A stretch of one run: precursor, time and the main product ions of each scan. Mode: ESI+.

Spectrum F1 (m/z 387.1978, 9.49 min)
| m/z | rel. int. |
|---|---|
| 113.122 | 6 |
| 122.027 | 7 |
| 225.051 | 7 |
| 269.969 | 7 |
| 272.160 | 11 |
| 322.324 | 7 |
| 341.196 | 14 |
| 385.121 | 10 |
| 385.255 | 50 |
| 387.198 | 100 |

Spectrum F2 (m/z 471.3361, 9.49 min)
| m/z | rel. int. |
|---|---|
| 189.072 | 5 |
| 231.124 | 6 |
| 251.057 | 5 |
| 251.208 | 4 |
| 413.290 | 6 |
| 427.272 | 10 |
| 468.353 | 5 |
| 469.370 | 7 |
| 469.422 | 6 |
| 471.329 | 100 |

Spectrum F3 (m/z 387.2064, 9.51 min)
| m/z | rel. int. |
|---|---|
| 109.098 | 34 |
| 198.189 | 31 |
| 221.122 | 43 |
| 222.999 | 33 |
| 225.052 | 40 |
| 231.027 | 36 |
| 283.146 | 42 |
| 341.207 | 41 |
| 371.230 | 33 |
| 385.262 | 100 |

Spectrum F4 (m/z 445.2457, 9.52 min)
| m/z | rel. int. |
|---|---|
| 172.119 | 6 |
| 189.165 | 3 |
| 325.240 | 4 |
| 342.209 | 6 |
| 347.292 | 4 |
| 383.167 | 4 |
| 399.238 | 17 |
| 443.180 | 3 |
| 443.336 | 35 |
| 445.243 | 100 |

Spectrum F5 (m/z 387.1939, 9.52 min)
| m/z | rel. int. |
|---|---|
| 87.042 | 35 |
| 99.007 | 34 |
| 152.103 | 36 |
| 173.039 | 39 |
| 202.131 | 34 |
| 205.194 | 34 |
| 212.207 | 49 |
| 341.196 | 61 |
| 385.257 | 89 |
| 385.302 | 100 |

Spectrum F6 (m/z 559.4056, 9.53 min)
| m/z | rel. int. |
|---|---|
| 87.043 | 31 |
| 166.984 | 45 |
| 175.133 | 33 |
| 203.124 | 38 |
| 234.172 | 32 |
| 514.336 | 32 |
| 515.338 | 41 |
| 516.325 | 55 |
| 556.519 | 100 |
| 557.423 | 49 |

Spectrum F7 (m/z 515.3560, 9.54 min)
| m/z | rel. int. |
|---|---|
| 174.136 | 8 |
| 185.958 | 8 |
| 230.143 | 7 |
| 270.316 | 8 |
| 289.691 | 9 |
| 469.296 | 9 |
| 512.396 | 8 |
| 512.728 | 8 |
| 513.511 | 9 |
| 515.355 | 100 |

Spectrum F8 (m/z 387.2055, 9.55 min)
| m/z | rel. int. |
|---|---|
| 87.043 | 5 |
| 203.029 | 4 |
| 216.925 | 4 |
| 217.049 | 5 |
| 340.350 | 4 |
| 341.197 | 6 |
| 342.208 | 4 |
| 385.255 | 21 |
| 385.295 | 8 |
| 387.201 | 100 |

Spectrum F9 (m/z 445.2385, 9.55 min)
| m/z | rel. int. |
|---|---|
| 133.088 | 11 |
| 153.079 | 6 |
| 190.904 | 5 |
| 242.852 | 5 |
| 341.206 | 5 |
| 399.235 | 8 |
| 429.086 | 9 |
| 443.294 | 11 |
| 443.334 | 65 |
| 445.239 | 100 |

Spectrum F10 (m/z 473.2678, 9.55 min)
| m/z | rel. int. |
|---|---|
| 119.087 | 6 |
| 208.090 | 6 |
| 249.132 | 8 |
| 307.108 | 6 |
| 363.197 | 8 |
| 411.258 | 8 |
| 428.248 | 6 |
| 440.426 | 5 |
| 471.239 | 6 |
| 471.325 | 100 |

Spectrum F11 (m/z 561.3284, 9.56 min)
| m/z | rel. int. |
|---|---|
| 87.054 | 6 |
| 141.048 | 5 |
| 267.270 | 5 |
| 282.283 | 13 |
| 310.311 | 18 |
| 327.336 | 5 |
| 515.321 | 11 |
| 559.381 | 100 |
| 559.516 | 30 |
| 561.326 | 87 |

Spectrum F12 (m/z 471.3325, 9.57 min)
| m/z | rel. int. |
|---|---|
| 89.059 | 5 |
| 98.034 | 10 |
| 191.176 | 6 |
| 231.068 | 6 |
| 242.272 | 5 |
| 345.234 | 4 |
| 423.324 | 7 |
| 425.329 | 5 |
| 469.419 | 6 |
| 471.327 | 100 |

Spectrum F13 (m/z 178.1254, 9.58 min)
| m/z | rel. int. |
|---|---|
| 105.031 | 5 |
| 119.048 | 28 |
| 150.075 | 9 |
| 151.073 | 7 |
| 178.124 | 100 |

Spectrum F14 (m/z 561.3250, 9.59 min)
| m/z | rel. int. |
|---|---|
| 110.008 | 5 |
| 125.079 | 5 |
| 281.299 | 5 |
| 282.284 | 20 |
| 310.310 | 18 |
| 458.283 | 6 |
| 515.323 | 6 |
| 559.380 | 70 |
| 559.518 | 23 |
| 561.324 | 100 |

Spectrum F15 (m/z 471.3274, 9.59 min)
| m/z | rel. int. |
|---|---|
| 123.115 | 6 |
| 170.033 | 4 |
| 184.859 | 6 |
| 194.048 | 4 |
| 301.056 | 5 |
| 423.345 | 4 |
| 469.246 | 4 |
| 469.336 | 7 |
| 469.417 | 3 |
| 471.330 | 100 |

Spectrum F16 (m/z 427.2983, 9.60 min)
| m/z | rel. int. |
|---|---|
| 90.974 | 8 |
| 149.091 | 4 |
| 165.091 | 5 |
| 184.890 | 5 |
| 203.131 | 4 |
| 248.166 | 4 |
| 425.215 | 4 |
| 425.279 | 5 |
| 425.495 | 4 |
| 427.304 | 100 |

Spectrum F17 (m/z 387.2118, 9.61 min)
| m/z | rel. int. |
|---|---|
| 311.918 | 17 |
| 320.239 | 17 |
| 341.198 | 34 |
| 341.356 | 19 |
| 342.198 | 15 |
| 352.741 | 17 |
| 371.232 | 18 |
| 385.213 | 21 |
| 385.254 | 100 |
| 385.292 | 52 |

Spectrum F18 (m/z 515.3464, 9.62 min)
| m/z | rel. int. |
|---|---|
| 121.099 | 42 |
| 122.104 | 42 |
| 181.958 | 45 |
| 190.904 | 100 |
| 346.931 | 43 |
| 469.333 | 45 |
| 471.860 | 48 |
| 495.223 | 46 |
| 513.335 | 87 |
| 513.386 | 94 |

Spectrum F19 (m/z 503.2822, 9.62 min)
| m/z | rel. int. |
|---|---|
| 163.075 | 10 |
| 399.226 | 9 |
| 439.184 | 6 |
| 455.172 | 7 |
| 457.270 | 20 |
| 500.421 | 6 |
| 500.473 | 5 |
| 501.330 | 16 |
| 501.369 | 12 |
| 503.286 | 100 |

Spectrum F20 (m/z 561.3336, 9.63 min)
| m/z | rel. int. |
|---|---|
| 183.066 | 5 |
| 282.282 | 20 |
| 310.310 | 21 |
| 515.325 | 15 |
| 516.329 | 5 |
| 536.298 | 5 |
| 558.306 | 5 |
| 559.384 | 100 |
| 559.517 | 23 |
| 561.326 | 91 |

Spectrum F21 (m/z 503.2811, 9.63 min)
| m/z | rel. int. |
|---|---|
| 95.089 | 6 |
| 107.968 | 5 |
| 162.031 | 5 |
| 399.232 | 8 |
| 427.046 | 5 |
| 455.266 | 5 |
| 457.281 | 13 |
| 500.359 | 10 |
| 501.348 | 12 |
| 503.281 | 100 |

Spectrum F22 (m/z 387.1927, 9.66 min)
| m/z | rel. int. |
|---|---|
| 89.061 | 6 |
| 135.002 | 7 |
| 176.997 | 6 |
| 283.130 | 6 |
| 283.263 | 5 |
| 341.195 | 33 |
| 371.241 | 5 |
| 385.256 | 22 |
| 385.292 | 11 |
| 387.198 | 100 |

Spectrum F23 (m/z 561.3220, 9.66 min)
| m/z | rel. int. |
|---|---|
| 99.080 | 8 |
| 275.071 | 7 |
| 282.276 | 7 |
| 310.316 | 20 |
| 515.317 | 10 |
| 516.317 | 7 |
| 559.382 | 100 |
| 559.444 | 8 |
| 559.513 | 16 |
| 561.327 | 76 |

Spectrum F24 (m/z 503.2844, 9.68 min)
| m/z | rel. int. |
|---|---|
| 247.208 | 7 |
| 311.184 | 4 |
| 312.151 | 6 |
| 357.262 | 4 |
| 457.270 | 23 |
| 458.284 | 9 |
| 501.322 | 29 |
| 501.382 | 10 |
| 503.284 | 100 |

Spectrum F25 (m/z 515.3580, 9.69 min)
| m/z | rel. int. |
|---|---|
| 146.912 | 7 |
| 282.255 | 8 |
| 392.743 | 9 |
| 404.216 | 7 |
| 432.225 | 8 |
| 435.348 | 6 |
| 469.309 | 16 |
| 489.809 | 6 |
| 511.401 | 7 |
| 515.357 | 100 |

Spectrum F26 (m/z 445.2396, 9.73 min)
| m/z | rel. int. |
|---|---|
| 107.968 | 12 |
| 195.068 | 6 |
| 354.238 | 6 |
| 371.217 | 5 |
| 399.252 | 7 |
| 400.241 | 7 |
| 443.196 | 4 |
| 443.249 | 8 |
| 443.334 | 31 |
| 445.243 | 100 |

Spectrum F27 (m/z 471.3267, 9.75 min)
| m/z | rel. int. |
|---|---|
| 80.947 | 9 |
| 87.042 | 7 |
| 123.116 | 5 |
| 257.239 | 6 |
| 306.275 | 6 |
| 357.681 | 8 |
| 390.964 | 5 |
| 468.412 | 6 |
| 469.318 | 12 |
| 471.329 | 100 |

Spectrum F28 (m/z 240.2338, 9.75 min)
| m/z | rel. int. |
|---|---|
| 83.087 | 59 |
| 85.102 | 100 |
| 97.102 | 30 |
| 111.116 | 91 |
| 166.122 | 40 |
| 223.086 | 26 |

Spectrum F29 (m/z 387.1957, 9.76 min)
| m/z | rel. int. |
|---|---|
| 218.921 | 4 |
| 282.029 | 4 |
| 289.065 | 5 |
| 295.197 | 6 |
| 326.167 | 4 |
| 341.190 | 15 |
| 344.970 | 4 |
| 385.254 | 33 |
| 385.299 | 14 |
| 387.198 | 100 |

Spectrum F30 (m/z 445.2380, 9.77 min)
| m/z | rel. int. |
|---|---|
| 107.966 | 10 |
| 149.024 | 5 |
| 335.188 | 4 |
| 341.189 | 4 |
| 351.187 | 4 |
| 384.280 | 4 |
| 399.240 | 8 |
| 443.296 | 15 |
| 443.332 | 20 |
| 445.238 | 100 |

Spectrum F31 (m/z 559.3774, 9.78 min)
| m/z | rel. int. |
|---|---|
| 121.103 | 66 |
| 203.180 | 72 |
| 229.234 | 66 |
| 256.280 | 70 |
| 287.008 | 74 |
| 411.265 | 86 |
| 457.281 | 96 |
| 515.301 | 66 |
| 556.381 | 100 |
| 557.426 | 70 |

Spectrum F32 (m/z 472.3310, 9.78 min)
| m/z | rel. int. |
|---|---|
| 80.948 | 18 |
| 129.054 | 17 |
| 236.061 | 13 |
| 251.049 | 14 |
| 276.055 | 18 |
| 447.236 | 15 |
| 469.425 | 31 |
| 470.320 | 23 |
| 470.402 | 17 |
| 472.337 | 100 |

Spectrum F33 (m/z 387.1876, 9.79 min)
| m/z | rel. int. |
|---|---|
| 100.944 | 24 |
| 208.873 | 28 |
| 219.194 | 17 |
| 245.193 | 21 |
| 321.153 | 37 |
| 339.340 | 21 |
| 340.347 | 19 |
| 341.195 | 100 |
| 341.290 | 25 |
| 385.260 | 76 |

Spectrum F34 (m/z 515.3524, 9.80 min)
| m/z | rel. int. |
|---|---|
| 190.902 | 4 |
| 222.159 | 4 |
| 280.829 | 5 |
| 319.010 | 4 |
| 363.262 | 4 |
| 469.310 | 10 |
| 508.265 | 4 |
| 512.513 | 5 |
| 513.339 | 7 |
| 515.356 | 100 |

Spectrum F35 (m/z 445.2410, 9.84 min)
| m/z | rel. int. |
|---|---|
| 107.968 | 7 |
| 109.051 | 5 |
| 145.098 | 5 |
| 183.060 | 6 |
| 278.977 | 6 |
| 317.207 | 6 |
| 399.233 | 18 |
| 400.237 | 6 |
| 443.334 | 42 |
| 445.240 | 100 |

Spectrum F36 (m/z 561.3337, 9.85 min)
| m/z | rel. int. |
|---|---|
| 163.079 | 6 |
| 190.906 | 6 |
| 281.297 | 7 |
| 282.283 | 18 |
| 310.313 | 11 |
| 326.948 | 6 |
| 515.315 | 10 |
| 559.129 | 7 |
| 559.380 | 100 |
| 559.517 | 38 |

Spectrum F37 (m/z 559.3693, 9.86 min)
| m/z | rel. int. |
|---|---|
| 136.951 | 44 |
| 211.253 | 50 |
| 311.301 | 68 |
| 481.381 | 57 |
| 515.331 | 68 |
| 517.841 | 48 |
| 556.377 | 51 |
| 556.542 | 100 |
| 557.356 | 84 |
| 557.418 | 50 |

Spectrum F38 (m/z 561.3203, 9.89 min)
| m/z | rel. int. |
|---|---|
| 90.976 | 5 |
| 152.078 | 6 |
| 310.305 | 6 |
| 336.807 | 5 |
| 449.249 | 6 |
| 515.331 | 12 |
| 516.322 | 11 |
| 525.010 | 7 |
| 559.377 | 100 |
| 559.518 | 57 |

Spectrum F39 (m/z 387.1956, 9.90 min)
| m/z | rel. int. |
|---|---|
| 162.915 | 4 |
| 182.958 | 4 |
| 216.921 | 6 |
| 296.182 | 4 |
| 340.873 | 4 |
| 341.196 | 17 |
| 385.004 | 4 |
| 385.184 | 4 |
| 385.260 | 33 |
| 387.200 | 100 |

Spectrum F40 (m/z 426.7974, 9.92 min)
| m/z | rel. int. |
|---|---|
| 90.975 | 55 |
| 164.078 | 52 |
| 169.038 | 83 |
| 257.960 | 74 |
| 258.889 | 98 |
| 357.156 | 50 |
| 365.165 | 88 |
| 381.266 | 71 |
| 424.219 | 90 |
| 425.286 | 100 |

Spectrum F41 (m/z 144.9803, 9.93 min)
| m/z | rel. int. |
|---|---|
| 121.965 | 100 |
| 122.048 | 4 |
| 123.967 | 4 |
| 131.964 | 29 |
| 144.982 | 42 |

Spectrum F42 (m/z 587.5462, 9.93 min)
| m/z | rel. int. |
|---|---|
| 98.088 | 11 |
| 107.969 | 13 |
| 153.090 | 10 |
| 190.907 | 15 |
| 190.978 | 10 |
| 259.097 | 10 |
| 329.950 | 13 |
| 415.248 | 13 |
| 586.045 | 12 |
| 587.548 | 100 |

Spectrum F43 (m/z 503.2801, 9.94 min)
| m/z | rel. int. |
|---|---|
| 90.977 | 4 |
| 93.071 | 5 |
| 232.977 | 4 |
| 268.123 | 6 |
| 284.156 | 4 |
| 327.049 | 7 |
| 399.249 | 5 |
| 457.277 | 17 |
| 501.334 | 19 |
| 503.280 | 100 |

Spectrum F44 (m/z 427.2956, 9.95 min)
| m/z | rel. int. |
|---|---|
| 90.977 | 100 |
| 167.075 | 47 |
| 206.893 | 28 |
| 258.886 | 36 |
| 345.988 | 29 |
| 363.184 | 33 |
| 424.455 | 44 |
| 425.265 | 32 |
| 425.344 | 31 |
| 425.450 | 53 |

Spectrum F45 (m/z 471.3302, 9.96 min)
| m/z | rel. int. |
|---|---|
| 140.071 | 5 |
| 174.936 | 5 |
| 177.108 | 4 |
| 211.092 | 4 |
| 236.992 | 4 |
| 316.853 | 4 |
| 381.232 | 5 |
| 405.174 | 6 |
| 469.233 | 5 |
| 471.329 | 100 |

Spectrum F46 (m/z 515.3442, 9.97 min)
| m/z | rel. int. |
|---|---|
| 137.059 | 6 |
| 159.068 | 5 |
| 283.260 | 4 |
| 422.913 | 5 |
| 437.173 | 4 |
| 447.004 | 4 |
| 469.307 | 9 |
| 472.979 | 5 |
| 512.507 | 15 |
| 515.352 | 100 |

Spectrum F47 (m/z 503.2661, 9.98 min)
| m/z | rel. int. |
|---|---|
| 83.021 | 38 |
| 90.979 | 38 |
| 171.116 | 30 |
| 372.243 | 30 |
| 399.241 | 32 |
| 457.277 | 100 |
| 457.312 | 39 |
| 458.273 | 30 |
| 501.321 | 69 |
| 501.367 | 44 |

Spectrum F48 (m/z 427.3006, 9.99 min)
| m/z | rel. int. |
|---|---|
| 90.979 | 27 |
| 269.834 | 6 |
| 291.128 | 7 |
| 424.444 | 5 |
| 425.075 | 4 |
| 425.200 | 4 |
| 425.280 | 5 |
| 425.408 | 4 |
| 425.443 | 5 |
| 427.302 | 100 |

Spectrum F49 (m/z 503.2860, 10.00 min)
| m/z | rel. int. |
|---|---|
| 168.086 | 4 |
| 188.103 | 4 |
| 295.186 | 4 |
| 367.263 | 4 |
| 437.201 | 4 |
| 500.308 | 6 |
| 501.284 | 6 |
| 501.341 | 14 |
| 501.394 | 4 |
| 503.282 | 100 |

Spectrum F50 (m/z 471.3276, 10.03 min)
| m/z | rel. int. |
|---|---|
| 138.909 | 6 |
| 145.010 | 4 |
| 176.161 | 5 |
| 192.189 | 4 |
| 400.012 | 4 |
| 405.182 | 4 |
| 428.268 | 5 |
| 468.416 | 7 |
| 469.323 | 4 |
| 471.329 | 100 |

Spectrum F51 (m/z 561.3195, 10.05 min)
| m/z | rel. int. |
|---|---|
| 297.112 | 7 |
| 337.383 | 7 |
| 445.277 | 7 |
| 457.276 | 7 |
| 515.317 | 10 |
| 516.317 | 9 |
| 558.369 | 6 |
| 559.382 | 96 |
| 559.525 | 14 |
| 561.324 | 100 |

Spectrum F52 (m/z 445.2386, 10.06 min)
| m/z | rel. int. |
|---|---|
| 90.974 | 4 |
| 107.964 | 8 |
| 311.115 | 4 |
| 383.248 | 5 |
| 399.231 | 6 |
| 400.236 | 8 |
| 442.147 | 4 |
| 443.249 | 6 |
| 443.333 | 23 |
| 445.242 | 100 |

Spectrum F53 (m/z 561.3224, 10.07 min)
| m/z | rel. int. |
|---|---|
| 149.136 | 3 |
| 226.964 | 5 |
| 310.306 | 7 |
| 349.318 | 3 |
| 364.331 | 3 |
| 515.332 | 8 |
| 559.075 | 3 |
| 559.383 | 76 |
| 559.519 | 33 |
| 561.330 | 100 |

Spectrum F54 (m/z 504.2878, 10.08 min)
| m/z | rel. int. |
|---|---|
| 372.881 | 22 |
| 399.238 | 22 |
| 437.187 | 34 |
| 447.278 | 18 |
| 457.277 | 75 |
| 482.260 | 21 |
| 501.332 | 24 |
| 501.376 | 26 |
| 502.347 | 26 |
| 504.287 | 100 |

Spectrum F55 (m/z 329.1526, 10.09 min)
| m/z | rel. int. |
|---|---|
| 83.056 | 34 |
| 90.977 | 100 |
| 134.997 | 31 |
| 158.971 | 49 |
| 225.087 | 33 |
| 240.876 | 46 |
| 241.107 | 51 |
| 263.900 | 36 |

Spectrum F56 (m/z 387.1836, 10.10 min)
| m/z | rel. int. |
|---|---|
| 112.078 | 13 |
| 259.057 | 8 |
| 338.345 | 10 |
| 341.193 | 18 |
| 359.216 | 13 |
| 368.319 | 11 |
| 371.225 | 8 |
| 371.296 | 8 |
| 385.187 | 7 |
| 385.259 | 100 |

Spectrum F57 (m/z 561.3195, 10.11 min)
| m/z | rel. int. |
|---|---|
| 124.087 | 5 |
| 200.946 | 5 |
| 310.312 | 7 |
| 447.306 | 5 |
| 457.274 | 12 |
| 516.334 | 10 |
| 559.299 | 7 |
| 559.381 | 91 |
| 559.513 | 28 |
| 561.326 | 100 |

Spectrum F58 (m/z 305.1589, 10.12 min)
| m/z | rel. int. |
|---|---|
| 87.978 | 7 |
| 168.032 | 7 |
| 170.961 | 8 |
| 212.245 | 10 |
| 231.971 | 8 |
| 303.101 | 5 |
| 303.144 | 7 |
| 305.157 | 100 |

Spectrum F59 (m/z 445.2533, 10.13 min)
| m/z | rel. int. |
|---|---|
| 135.059 | 19 |
| 206.941 | 16 |
| 242.279 | 13 |
| 278.106 | 14 |
| 353.230 | 14 |
| 359.040 | 14 |
| 385.126 | 15 |
| 399.241 | 37 |
| 443.278 | 28 |
| 443.330 | 100 |

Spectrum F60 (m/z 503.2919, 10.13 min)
| m/z | rel. int. |
|---|---|
| 155.070 | 27 |
| 162.998 | 23 |
| 190.899 | 23 |
| 204.995 | 30 |
| 226.972 | 24 |
| 409.743 | 30 |
| 436.091 | 30 |
| 457.272 | 87 |
| 501.198 | 25 |
| 501.327 | 100 |

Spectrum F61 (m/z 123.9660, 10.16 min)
| m/z | rel. int. |
|---|---|
| 123.101 | 4 |
| 123.965 | 13 |
| 124.087 | 100 |

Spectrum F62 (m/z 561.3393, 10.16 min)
| m/z | rel. int. |
|---|---|
| 223.014 | 7 |
| 226.956 | 7 |
| 310.320 | 12 |
| 345.218 | 7 |
| 514.368 | 9 |
| 515.330 | 17 |
| 559.160 | 9 |
| 559.381 | 100 |
| 559.470 | 7 |
| 559.519 | 38 |

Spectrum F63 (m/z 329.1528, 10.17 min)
| m/z | rel. int. |
|---|---|
| 89.063 | 23 |
| 90.975 | 100 |
| 91.979 | 19 |
| 158.966 | 32 |
| 162.907 | 21 |
| 220.126 | 15 |
| 225.110 | 21 |
| 259.128 | 19 |
| 310.306 | 18 |
| 327.217 | 35 |

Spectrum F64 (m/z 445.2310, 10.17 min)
| m/z | rel. int. |
|---|---|
| 80.946 | 15 |
| 97.099 | 12 |
| 107.966 | 24 |
| 175.938 | 12 |
| 296.082 | 19 |
| 311.307 | 17 |
| 399.238 | 60 |
| 401.235 | 12 |
| 443.300 | 100 |
| 443.324 | 79 |

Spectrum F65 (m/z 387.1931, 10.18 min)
| m/z | rel. int. |
|---|---|
| 90.980 | 27 |
| 216.933 | 17 |
| 249.170 | 14 |
| 252.874 | 14 |
| 264.132 | 15 |
| 340.981 | 14 |
| 341.190 | 31 |
| 368.242 | 15 |
| 384.965 | 17 |
| 385.256 | 100 |

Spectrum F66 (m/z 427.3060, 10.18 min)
| m/z | rel. int. |
|---|---|
| 82.943 | 4 |
| 135.001 | 6 |
| 248.240 | 5 |
| 258.137 | 6 |
| 259.112 | 4 |
| 310.872 | 4 |
| 365.137 | 5 |
| 385.175 | 4 |
| 424.486 | 4 |
| 427.307 | 100 |

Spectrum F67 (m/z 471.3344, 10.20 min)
| m/z | rel. int. |
|---|---|
| 148.939 | 5 |
| 187.039 | 4 |
| 220.864 | 5 |
| 225.110 | 4 |
| 226.947 | 4 |
| 386.213 | 5 |
| 415.245 | 4 |
| 468.355 | 4 |
| 469.370 | 4 |
| 471.331 | 100 |

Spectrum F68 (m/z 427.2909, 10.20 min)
| m/z | rel. int. |
|---|---|
| 80.023 | 54 |
| 90.978 | 85 |
| 177.086 | 56 |
| 189.054 | 54 |
| 259.127 | 63 |
| 284.795 | 78 |
| 313.106 | 56 |
| 382.417 | 56 |
| 425.297 | 100 |
| 425.332 | 54 |

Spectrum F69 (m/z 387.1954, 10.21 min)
| m/z | rel. int. |
|---|---|
| 90.973 | 3 |
| 200.985 | 3 |
| 220.048 | 3 |
| 284.144 | 2 |
| 339.316 | 4 |
| 341.192 | 10 |
| 385.261 | 20 |
| 385.354 | 2 |
| 385.443 | 3 |
| 387.200 | 100 |

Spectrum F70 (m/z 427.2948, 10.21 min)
| m/z | rel. int. |
|---|---|
| 90.976 | 34 |
| 91.982 | 9 |
| 133.102 | 8 |
| 190.972 | 8 |
| 222.958 | 9 |
| 259.964 | 9 |
| 271.069 | 9 |
| 410.999 | 12 |
| 425.239 | 8 |
| 427.301 | 100 |

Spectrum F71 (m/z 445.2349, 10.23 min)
| m/z | rel. int. |
|---|---|
| 107.967 | 5 |
| 133.087 | 6 |
| 177.114 | 5 |
| 190.944 | 5 |
| 197.881 | 5 |
| 376.943 | 5 |
| 399.237 | 13 |
| 400.238 | 6 |
| 443.335 | 46 |
| 445.239 | 100 |

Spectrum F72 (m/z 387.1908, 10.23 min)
| m/z | rel. int. |
|---|---|
| 80.949 | 13 |
| 97.065 | 13 |
| 177.112 | 15 |
| 189.099 | 14 |
| 190.993 | 18 |
| 312.980 | 13 |
| 341.196 | 55 |
| 343.994 | 14 |
| 385.253 | 100 |
| 385.301 | 33 |

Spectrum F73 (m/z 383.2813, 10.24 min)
| m/z | rel. int. |
|---|---|
| 87.031 | 14 |
| 90.972 | 6 |
| 125.094 | 10 |
| 198.182 | 9 |
| 203.126 | 5 |
| 216.920 | 14 |
| 248.980 | 9 |
| 342.970 | 10 |
| 381.197 | 13 |
| 383.278 | 100 |

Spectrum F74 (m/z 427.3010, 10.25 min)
| m/z | rel. int. |
|---|---|
| 80.947 | 6 |
| 101.075 | 6 |
| 293.065 | 7 |
| 311.310 | 9 |
| 358.996 | 7 |
| 368.931 | 7 |
| 386.967 | 6 |
| 425.321 | 17 |
| 425.365 | 9 |
| 427.304 | 100 |

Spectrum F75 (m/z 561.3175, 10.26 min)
| m/z | rel. int. |
|---|---|
| 80.948 | 4 |
| 282.269 | 5 |
| 310.309 | 7 |
| 326.207 | 5 |
| 515.322 | 13 |
| 516.320 | 13 |
| 558.533 | 4 |
| 559.383 | 100 |
| 559.515 | 44 |
| 561.325 | 94 |

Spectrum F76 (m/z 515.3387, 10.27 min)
| m/z | rel. int. |
|---|---|
| 141.167 | 57 |
| 181.946 | 49 |
| 411.273 | 49 |
| 447.333 | 68 |
| 450.951 | 60 |
| 451.302 | 49 |
| 512.378 | 100 |
| 512.499 | 66 |
| 513.335 | 52 |
| 513.360 | 58 |

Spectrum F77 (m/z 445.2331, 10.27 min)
| m/z | rel. int. |
|---|---|
| 80.948 | 16 |
| 90.976 | 16 |
| 205.127 | 23 |
| 310.910 | 14 |
| 312.884 | 20 |
| 399.233 | 66 |
| 399.375 | 17 |
| 412.779 | 19 |
| 443.264 | 18 |
| 443.330 | 100 |

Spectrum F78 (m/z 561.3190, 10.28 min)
| m/z | rel. int. |
|---|---|
| 124.087 | 4 |
| 226.955 | 6 |
| 429.178 | 5 |
| 505.275 | 5 |
| 514.316 | 5 |
| 515.317 | 12 |
| 559.305 | 4 |
| 559.380 | 82 |
| 559.519 | 71 |
| 561.325 | 100 |

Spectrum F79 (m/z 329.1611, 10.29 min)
| m/z | rel. int. |
|---|---|
| 90.977 | 35 |
| 281.918 | 43 |
| 283.150 | 100 |
| 284.153 | 35 |
| 311.318 | 48 |
| 312.330 | 51 |
| 327.248 | 27 |

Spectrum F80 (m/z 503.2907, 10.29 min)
| m/z | rel. int. |
|---|---|
| 174.028 | 4 |
| 286.999 | 4 |
| 299.945 | 5 |
| 339.195 | 5 |
| 434.960 | 4 |
| 437.193 | 4 |
| 457.278 | 14 |
| 458.287 | 6 |
| 501.378 | 12 |
| 503.284 | 100 |

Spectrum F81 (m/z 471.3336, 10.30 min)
| m/z | rel. int. |
|---|---|
| 105.066 | 3 |
| 218.939 | 2 |
| 384.188 | 3 |
| 419.246 | 4 |
| 440.290 | 3 |
| 468.424 | 9 |
| 469.311 | 6 |
| 469.357 | 3 |
| 469.422 | 5 |
| 471.331 | 100 |

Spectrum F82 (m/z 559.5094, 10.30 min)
| m/z | rel. int. |
|---|---|
| 87.043 | 24 |
| 168.080 | 17 |
| 193.014 | 19 |
| 330.838 | 18 |
| 431.295 | 14 |
| 515.157 | 14 |
| 515.319 | 23 |
| 537.013 | 16 |
| 557.449 | 18 |
| 559.516 | 100 |

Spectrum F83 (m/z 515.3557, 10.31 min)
| m/z | rel. int. |
|---|---|
| 177.114 | 4 |
| 184.978 | 4 |
| 228.231 | 4 |
| 286.988 | 3 |
| 402.064 | 4 |
| 411.274 | 4 |
| 445.240 | 4 |
| 471.408 | 4 |
| 513.511 | 4 |
| 515.355 | 100 |

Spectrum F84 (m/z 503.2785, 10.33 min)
| m/z | rel. int. |
|---|---|
| 183.114 | 4 |
| 246.221 | 5 |
| 304.981 | 3 |
| 365.176 | 3 |
| 437.188 | 3 |
| 457.299 | 6 |
| 458.287 | 5 |
| 500.383 | 3 |
| 501.339 | 12 |
| 503.283 | 100 |

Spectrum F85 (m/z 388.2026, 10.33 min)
| m/z | rel. int. |
|---|---|
| 140.064 | 15 |
| 143.084 | 16 |
| 299.157 | 16 |
| 300.105 | 18 |
| 321.259 | 14 |
| 327.195 | 15 |
| 341.196 | 71 |
| 371.215 | 16 |
| 386.262 | 41 |
| 388.203 | 100 |

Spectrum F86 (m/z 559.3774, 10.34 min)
| m/z | rel. int. |
|---|---|
| 87.042 | 12 |
| 108.873 | 6 |
| 486.476 | 6 |
| 493.241 | 6 |
| 515.326 | 8 |
| 516.319 | 7 |
| 552.024 | 7 |
| 556.388 | 10 |
| 557.362 | 8 |
| 559.382 | 100 |

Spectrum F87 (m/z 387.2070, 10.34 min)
| m/z | rel. int. |
|---|---|
| 123.117 | 15 |
| 207.148 | 18 |
| 218.181 | 18 |
| 225.012 | 16 |
| 331.237 | 18 |
| 341.193 | 80 |
| 385.256 | 100 |

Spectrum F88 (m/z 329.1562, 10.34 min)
| m/z | rel. int. |
|---|---|
| 77.004 | 8 |
| 93.067 | 10 |
| 121.067 | 6 |
| 201.033 | 10 |
| 219.099 | 6 |
| 232.876 | 7 |
| 283.140 | 5 |
| 312.330 | 6 |
| 329.156 | 100 |

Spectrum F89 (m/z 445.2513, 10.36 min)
| m/z | rel. int. |
|---|---|
| 106.952 | 13 |
| 107.965 | 13 |
| 110.009 | 12 |
| 274.109 | 13 |
| 341.194 | 12 |
| 399.241 | 31 |
| 400.245 | 15 |
| 439.247 | 13 |
| 443.296 | 50 |
| 443.336 | 100 |

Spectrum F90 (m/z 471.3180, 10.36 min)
| m/z | rel. int. |
|---|---|
| 161.017 | 47 |
| 233.015 | 49 |
| 239.113 | 41 |
| 245.106 | 71 |
| 279.135 | 47 |
| 387.912 | 54 |
| 432.985 | 58 |
| 468.341 | 100 |
| 468.422 | 42 |
| 469.430 | 58 |

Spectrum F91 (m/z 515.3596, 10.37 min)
| m/z | rel. int. |
|---|---|
| 80.948 | 52 |
| 311.815 | 41 |
| 331.003 | 51 |
| 384.845 | 41 |
| 417.419 | 46 |
| 451.198 | 44 |
| 469.308 | 100 |
| 473.320 | 41 |
| 512.489 | 46 |
| 513.548 | 61 |

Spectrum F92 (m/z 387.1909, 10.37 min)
| m/z | rel. int. |
|---|---|
| 89.063 | 13 |
| 115.963 | 16 |
| 171.065 | 24 |
| 171.155 | 21 |
| 203.030 | 18 |
| 261.063 | 18 |
| 274.974 | 15 |
| 341.187 | 64 |
| 342.198 | 20 |
| 385.254 | 100 |

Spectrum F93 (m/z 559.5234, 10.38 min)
| m/z | rel. int. |
|---|---|
| 158.117 | 9 |
| 158.962 | 7 |
| 190.970 | 7 |
| 351.221 | 7 |
| 389.133 | 7 |
| 515.320 | 8 |
| 516.312 | 12 |
| 556.369 | 9 |
| 557.426 | 10 |
| 559.519 | 100 |

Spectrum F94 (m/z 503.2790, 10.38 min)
| m/z | rel. int. |
|---|---|
| 265.161 | 6 |
| 289.834 | 4 |
| 399.235 | 6 |
| 457.282 | 18 |
| 458.277 | 4 |
| 499.334 | 5 |
| 501.339 | 13 |
| 501.377 | 6 |
| 501.556 | 4 |
| 503.283 | 100 |

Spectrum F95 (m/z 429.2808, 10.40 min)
| m/z | rel. int. |
|---|---|
| 82.942 | 6 |
| 90.976 | 6 |
| 135.968 | 6 |
| 158.970 | 9 |
| 190.906 | 8 |
| 258.891 | 8 |
| 412.295 | 6 |
| 426.435 | 7 |
| 427.302 | 100 |
| 429.283 | 66 |

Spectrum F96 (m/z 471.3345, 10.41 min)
| m/z | rel. int. |
|---|---|
| 133.962 | 5 |
| 163.154 | 7 |
| 234.896 | 4 |
| 276.164 | 4 |
| 336.985 | 4 |
| 385.212 | 5 |
| 403.180 | 4 |
| 468.819 | 4 |
| 469.426 | 5 |
| 471.328 | 100 |

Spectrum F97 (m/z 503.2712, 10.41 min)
| m/z | rel. int. |
|---|---|
| 135.001 | 19 |
| 399.229 | 81 |
| 411.271 | 18 |
| 444.394 | 19 |
| 457.273 | 57 |
| 458.282 | 38 |
| 487.708 | 21 |
| 501.288 | 19 |
| 501.337 | 100 |
| 501.411 | 40 |

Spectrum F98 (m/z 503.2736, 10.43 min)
| m/z | rel. int. |
|---|---|
| 81.031 | 5 |
| 275.116 | 7 |
| 298.968 | 9 |
| 353.232 | 8 |
| 457.279 | 29 |
| 458.282 | 11 |
| 474.510 | 7 |
| 483.366 | 8 |
| 501.341 | 12 |
| 503.280 | 100 |

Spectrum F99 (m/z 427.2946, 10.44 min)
| m/z | rel. int. |
|---|---|
| 99.080 | 52 |
| 115.077 | 52 |
| 191.177 | 48 |
| 210.780 | 48 |
| 228.265 | 50 |
| 257.149 | 80 |
| 291.049 | 64 |
| 314.346 | 52 |
| 425.190 | 100 |
| 425.271 | 66 |

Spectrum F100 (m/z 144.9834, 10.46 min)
| m/z | rel. int. |
|---|---|
| 93.070 | 2 |
| 103.955 | 3 |
| 121.966 | 100 |
| 131.961 | 27 |
| 132.960 | 4 |
| 144.985 | 25 |

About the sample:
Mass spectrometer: maXis
Study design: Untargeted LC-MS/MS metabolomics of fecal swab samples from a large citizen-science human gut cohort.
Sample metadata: run type: blank
Study: AmericanGut3K dataset
